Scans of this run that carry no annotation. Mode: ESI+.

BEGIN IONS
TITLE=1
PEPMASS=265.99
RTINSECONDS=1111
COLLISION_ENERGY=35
249.06 100
END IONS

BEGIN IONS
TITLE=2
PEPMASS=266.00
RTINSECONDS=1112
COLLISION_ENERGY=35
249.04 100
END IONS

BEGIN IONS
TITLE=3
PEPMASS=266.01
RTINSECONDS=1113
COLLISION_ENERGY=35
180.11 2
249.02 100
END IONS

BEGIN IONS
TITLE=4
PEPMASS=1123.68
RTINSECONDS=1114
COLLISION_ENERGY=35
994.50 6
995.58 6
996.62 2
1038.58 2
1065.57 100
1066.58 57
1067.73 18
1095.53 4
1105.64 24
1106.65 16
1107.72 4
END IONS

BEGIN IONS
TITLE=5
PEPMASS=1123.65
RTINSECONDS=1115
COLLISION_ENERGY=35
994.52 7
995.58 3
1037.65 4
1038.59 3
1065.58 100
1066.62 66
1067.72 22
1095.69 4
1096.54 3
1105.68 21
1106.63 13
1107.73 6
END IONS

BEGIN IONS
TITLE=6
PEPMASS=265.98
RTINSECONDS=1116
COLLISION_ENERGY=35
249.01 100
END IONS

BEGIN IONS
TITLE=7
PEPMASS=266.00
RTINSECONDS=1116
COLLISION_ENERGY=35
248.54 7
249.22 100
END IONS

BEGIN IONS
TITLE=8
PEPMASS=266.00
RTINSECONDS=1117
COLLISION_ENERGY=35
248.54 11
249.20 100
END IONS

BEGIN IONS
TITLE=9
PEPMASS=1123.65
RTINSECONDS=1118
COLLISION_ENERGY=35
863.48 2
994.59 8
995.64 4
1037.67 3
1038.65 3
1065.60 100
1066.61 67
1067.63 21
1095.63 4
1105.59 23
1106.66 15
1107.73 4
END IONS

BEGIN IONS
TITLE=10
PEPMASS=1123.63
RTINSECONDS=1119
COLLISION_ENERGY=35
863.49 3
994.51 9
995.51 4
1037.56 4
1038.61 4
1065.61 100
1066.61 63
1067.64 22
1095.76 4
1105.62 25
1106.65 17
1107.71 6
END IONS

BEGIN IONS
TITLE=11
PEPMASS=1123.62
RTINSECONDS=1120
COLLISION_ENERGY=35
863.40 2
994.57 8
995.66 4
1037.66 4
1038.49 3
1065.67 100
1066.67 68
1067.71 19
1095.71 4
1105.66 24
1106.71 15
1107.77 5
END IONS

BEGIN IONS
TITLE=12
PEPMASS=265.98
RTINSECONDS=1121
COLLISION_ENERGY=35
249.03 100
END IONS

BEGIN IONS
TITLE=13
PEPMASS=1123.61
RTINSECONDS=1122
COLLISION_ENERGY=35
994.57 7
995.62 4
1037.55 3
1038.56 2
1065.61 100
1066.63 57
1067.72 17
1095.62 3
1096.71 2
1105.68 24
1106.65 15
1107.67 5
END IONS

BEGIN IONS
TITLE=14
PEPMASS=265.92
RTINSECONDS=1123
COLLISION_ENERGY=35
248.99 100
END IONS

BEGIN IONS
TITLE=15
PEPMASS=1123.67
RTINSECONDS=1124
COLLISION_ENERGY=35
863.47 2
994.54 7
995.62 4
1037.63 4
1038.76 3
1065.62 100
1066.66 62
1067.64 18
1095.57 3
1096.55 2
1105.63 25
1106.68 15
1107.68 5
END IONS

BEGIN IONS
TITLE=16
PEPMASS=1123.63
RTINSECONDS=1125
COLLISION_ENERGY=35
863.50 2
994.63 7
995.56 4
1037.66 2
1038.53 3
1065.69 100
1066.64 62
1067.63 19
1095.62 3
1096.68 2
1105.68 24
1106.70 16
1107.69 3
END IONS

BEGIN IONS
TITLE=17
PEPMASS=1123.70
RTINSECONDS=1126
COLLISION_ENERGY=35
863.59 2
994.59 9
995.62 4
1037.64 3
1038.55 3
1065.61 100
1066.62 70
1067.61 20
1095.57 4
1096.56 2
1105.60 25
1106.65 18
1107.61 5
END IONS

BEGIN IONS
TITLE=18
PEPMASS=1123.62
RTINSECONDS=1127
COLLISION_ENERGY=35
863.46 3
994.56 8
995.63 4
1037.66 4
1038.66 3
1065.59 100
1066.61 65
1067.65 17
1095.60 4
1096.71 3
1105.67 24
1106.65 15
1107.74 6
END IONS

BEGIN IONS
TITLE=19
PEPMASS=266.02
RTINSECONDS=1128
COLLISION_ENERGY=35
249.07 100
END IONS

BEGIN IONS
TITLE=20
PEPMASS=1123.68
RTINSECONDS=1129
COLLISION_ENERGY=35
863.46 2
994.64 6
995.68 4
1037.61 4
1038.53 3
1065.58 100
1066.62 64
1067.73 22
1095.54 3
1096.56 2
1105.67 24
1106.64 15
1107.71 6
END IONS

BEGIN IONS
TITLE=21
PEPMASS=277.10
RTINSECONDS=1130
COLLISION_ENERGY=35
144.97 2
162.90 9
180.06 2
260.03 100
261.06 8
END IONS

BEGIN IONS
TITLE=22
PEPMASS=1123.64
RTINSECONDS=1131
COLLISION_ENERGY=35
863.49 3
994.57 7
995.58 4
1037.61 3
1038.64 2
1065.61 100
1066.60 60
1067.73 22
1095.54 3
1096.58 3
1105.62 23
1106.72 13
1107.71 5
END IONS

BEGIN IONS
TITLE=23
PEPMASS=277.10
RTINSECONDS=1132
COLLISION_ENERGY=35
144.92 2
162.90 8
180.09 3
260.00 100
261.05 9
END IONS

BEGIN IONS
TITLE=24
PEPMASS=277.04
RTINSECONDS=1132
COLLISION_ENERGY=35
163.03 9
180.04 2
259.98 100
261.05 9
END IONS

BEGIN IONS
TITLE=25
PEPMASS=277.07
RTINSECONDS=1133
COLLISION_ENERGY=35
144.99 2
162.93 9
260.02 100
261.11 10
END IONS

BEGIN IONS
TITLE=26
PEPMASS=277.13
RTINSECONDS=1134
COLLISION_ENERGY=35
162.96 8
180.09 2
259.99 100
261.08 9
END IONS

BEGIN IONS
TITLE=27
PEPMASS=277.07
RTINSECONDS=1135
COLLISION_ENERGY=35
145.07 2
162.88 8
180.13 2
260.01 100
261.06 10
END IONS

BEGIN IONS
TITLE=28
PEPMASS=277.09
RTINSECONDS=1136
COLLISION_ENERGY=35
162.93 8
259.97 100
261.03 8
END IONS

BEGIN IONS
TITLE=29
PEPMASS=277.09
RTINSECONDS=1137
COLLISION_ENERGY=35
162.88 8
180.08 2
260.02 100
260.97 8
END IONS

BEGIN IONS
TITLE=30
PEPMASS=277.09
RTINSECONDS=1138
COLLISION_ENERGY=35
145.04 2
162.89 8
260.00 100
261.08 9
END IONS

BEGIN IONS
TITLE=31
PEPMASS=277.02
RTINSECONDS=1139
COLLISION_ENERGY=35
163.01 9
259.97 100
261.00 7
END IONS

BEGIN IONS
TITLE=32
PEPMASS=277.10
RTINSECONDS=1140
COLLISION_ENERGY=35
162.95 7
180.08 2
260.03 100
261.10 8
END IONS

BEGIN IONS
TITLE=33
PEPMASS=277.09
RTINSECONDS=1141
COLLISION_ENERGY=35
140.03 2
145.03 3
162.93 8
180.08 2
260.03 100
261.02 8
END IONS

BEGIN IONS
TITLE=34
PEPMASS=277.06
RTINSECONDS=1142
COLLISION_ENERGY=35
162.99 7
180.12 3
259.97 100
261.05 8
END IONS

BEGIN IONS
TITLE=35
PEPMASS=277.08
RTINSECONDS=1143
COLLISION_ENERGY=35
162.96 7
180.09 2
260.03 100
261.10 8
END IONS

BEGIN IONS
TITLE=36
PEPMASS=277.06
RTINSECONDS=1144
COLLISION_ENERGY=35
162.90 7
180.09 2
260.04 100
261.04 8
END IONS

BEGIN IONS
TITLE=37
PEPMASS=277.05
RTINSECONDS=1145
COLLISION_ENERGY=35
140.08 2
162.88 8
180.00 3
260.04 100
261.09 7
END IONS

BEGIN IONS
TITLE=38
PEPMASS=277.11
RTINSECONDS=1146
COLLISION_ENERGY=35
162.94 7
260.05 100
261.04 8
END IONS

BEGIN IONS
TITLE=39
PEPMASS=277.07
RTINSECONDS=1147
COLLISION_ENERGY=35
162.97 8
180.01 2
260.01 100
261.02 7
END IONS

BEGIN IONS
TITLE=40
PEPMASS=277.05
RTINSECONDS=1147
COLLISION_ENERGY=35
145.02 2
162.95 7
260.01 100
261.07 11
END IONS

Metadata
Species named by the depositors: Lotus japonicus
Mass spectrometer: LTQ-FT (Thermo Fisher Scientific)
Run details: tissue: leaf; ecotype: MG-20; organism: Lotus japonicus
Title: Metabolic profiling of flavonoids in Lotus japonicus
Accession: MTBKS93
